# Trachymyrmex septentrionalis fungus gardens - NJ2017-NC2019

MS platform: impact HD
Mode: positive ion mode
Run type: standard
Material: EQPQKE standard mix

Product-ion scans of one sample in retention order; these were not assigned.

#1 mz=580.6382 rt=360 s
(268.289,74); (296.320,142); (297.319,32); (324.353,132); (325.356,48); (352.384,73); (562.628,62); (563.632,29); (578.657,101); (580.639,999)

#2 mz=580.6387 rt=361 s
(268.287,69); (296.319,199); (297.326,31); (324.353,149); (325.359,47); (352.385,61); (353.388,26); (562.631,95); (578.663,93); (580.639,999)

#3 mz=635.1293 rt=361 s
(223.045,23); (225.028,28); (226.027,16); (284.994,17); (356.066,16); (357.059,41); (617.117,16); (633.170,29); (633.454,261); (635.130,999)

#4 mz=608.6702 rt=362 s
(282.303,24); (296.321,174); (297.323,26); (300.312,16); (325.262,27); (352.386,160); (353.388,63); (590.662,71); (591.656,30); (608.671,999)

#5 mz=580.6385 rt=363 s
(268.288,69); (296.321,128); (297.323,44); (324.353,127); (325.357,38); (352.388,61); (562.631,71); (563.627,18); (578.660,81); (580.637,999)

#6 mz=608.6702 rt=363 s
(296.321,185); (297.323,67); (352.385,194); (353.390,55); (355.062,23); (356.380,34); (590.658,63); (591.666,28); (606.656,24); (608.671,999)

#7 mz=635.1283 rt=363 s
(189.143,42); (239.028,48); (337.015,134); (393.079,219); (469.114,61); (525.179,323); (581.242,999); (582.243,218); (633.453,220); (635.131,928)

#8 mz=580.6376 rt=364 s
(268.289,89); (296.320,213); (300.315,38); (324.354,212); (325.356,58); (352.386,58); (562.630,89); (563.631,38); (578.661,126); (580.638,999)

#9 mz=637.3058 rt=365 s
(337.015,298); (393.079,345); (469.113,93); (525.177,420); (526.180,117); (581.242,999); (582.246,327); (583.250,85); (635.130,68); (637.304,360)

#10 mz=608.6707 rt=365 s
(296.321,171); (297.322,46); (300.316,26); (352.384,167); (353.391,45); (356.382,28); (590.660,70); (591.665,34); (606.660,43); (608.670,999)

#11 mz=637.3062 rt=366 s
(147.094,125); (337.015,426); (393.079,435); (394.083,84); (469.114,95); (525.178,455); (526.181,127); (581.241,999); (582.245,369); (637.305,264)

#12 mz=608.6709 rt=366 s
(296.321,184); (297.325,48); (300.315,22); (352.386,183); (353.392,52); (356.385,18); (590.663,82); (591.668,41); (606.649,26); (608.670,999)

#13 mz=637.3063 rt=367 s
(147.093,81); (337.015,387); (393.080,358); (469.115,102); (525.178,390); (526.182,114); (581.241,999); (582.245,302); (583.250,56); (637.305,216)

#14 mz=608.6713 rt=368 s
(296.321,221); (297.324,38); (300.316,33); (338.368,25); (352.384,140); (353.390,54); (590.661,63); (591.663,46); (606.654,25); (608.670,999)

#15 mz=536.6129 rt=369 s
(73.013,34); (223.048,132); (225.026,57); (266.984,45); (284.999,110); (299.052,108); (355.063,197); (356.065,56); (357.061,43); (536.611,999)

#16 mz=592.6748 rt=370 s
(299.058,17); (340.383,19); (460.224,20); (492.250,17); (533.250,46); (592.677,999)

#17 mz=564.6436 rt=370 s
(284.331,16); (324.356,16); (561.129,223); (562.128,607); (563.128,252); (564.644,999)

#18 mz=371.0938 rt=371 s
(73.013,182); (266.987,463); (268.967,234); (281.039,119); (283.020,143); (284.998,999); (285.998,227); (286.996,138); (299.052,369); (303.011,115)

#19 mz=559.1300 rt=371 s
(223.048,70); (224.049,39); (225.044,59); (227.025,35); (286.995,37); (301.049,51); (355.061,31); (356.061,35); (357.060,106); (559.129,999)

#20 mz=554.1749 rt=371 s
(223.048,875); (225.027,466); (284.998,473); (296.320,395); (299.051,673); (300.052,187); (355.061,999); (356.063,337); (357.060,185); (552.606,688)

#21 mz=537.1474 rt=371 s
(223.047,546); (225.027,413); (266.986,217); (284.998,701); (285.999,185); (299.051,557); (355.062,999); (356.062,336); (357.061,227); (371.094,167)

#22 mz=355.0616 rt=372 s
(73.014,245); (91.027,91); (266.985,354); (267.984,180); (268.966,319); (284.997,999); (285.997,192); (286.994,125); (303.011,144); (355.063,132)

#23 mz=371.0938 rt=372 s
(73.014,240); (266.986,431); (268.966,318); (281.039,122); (283.018,151); (284.998,999); (285.998,221); (286.996,137); (299.051,412); (300.052,111)

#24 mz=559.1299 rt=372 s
(223.048,66); (225.042,56); (286.995,41); (299.051,44); (301.049,61); (355.061,34); (356.061,35); (357.060,96); (358.060,33); (559.130,999)

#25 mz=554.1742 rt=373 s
(223.047,845); (225.027,499); (281.039,185); (284.998,476); (299.051,661); (300.051,180); (355.062,999); (356.062,359); (357.060,201); (552.607,298)

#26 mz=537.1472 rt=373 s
(223.048,551); (225.027,420); (266.986,236); (281.039,158); (284.998,708); (285.998,176); (299.051,534); (355.061,999); (356.062,340); (357.059,212)

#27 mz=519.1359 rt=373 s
(147.043,132); (149.022,360); (167.034,328); (239.081,117); (281.039,333); (299.051,999); (300.052,257); (301.049,151); (344.967,280); (415.030,114)

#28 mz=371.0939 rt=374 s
(73.013,282); (167.034,118); (266.986,462); (268.967,322); (281.039,130); (283.018,163); (284.998,999); (285.998,246); (286.995,141); (299.051,426)

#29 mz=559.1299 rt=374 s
(223.047,54); (225.043,54); (227.025,32); (286.996,42); (299.051,43); (301.049,59); (356.061,34); (357.060,100); (358.061,33); (559.129,999)

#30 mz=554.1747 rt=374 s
(223.047,856); (225.027,515); (281.039,209); (284.998,527); (296.320,199); (299.051,713); (355.061,999); (356.062,341); (357.060,210); (552.606,386)
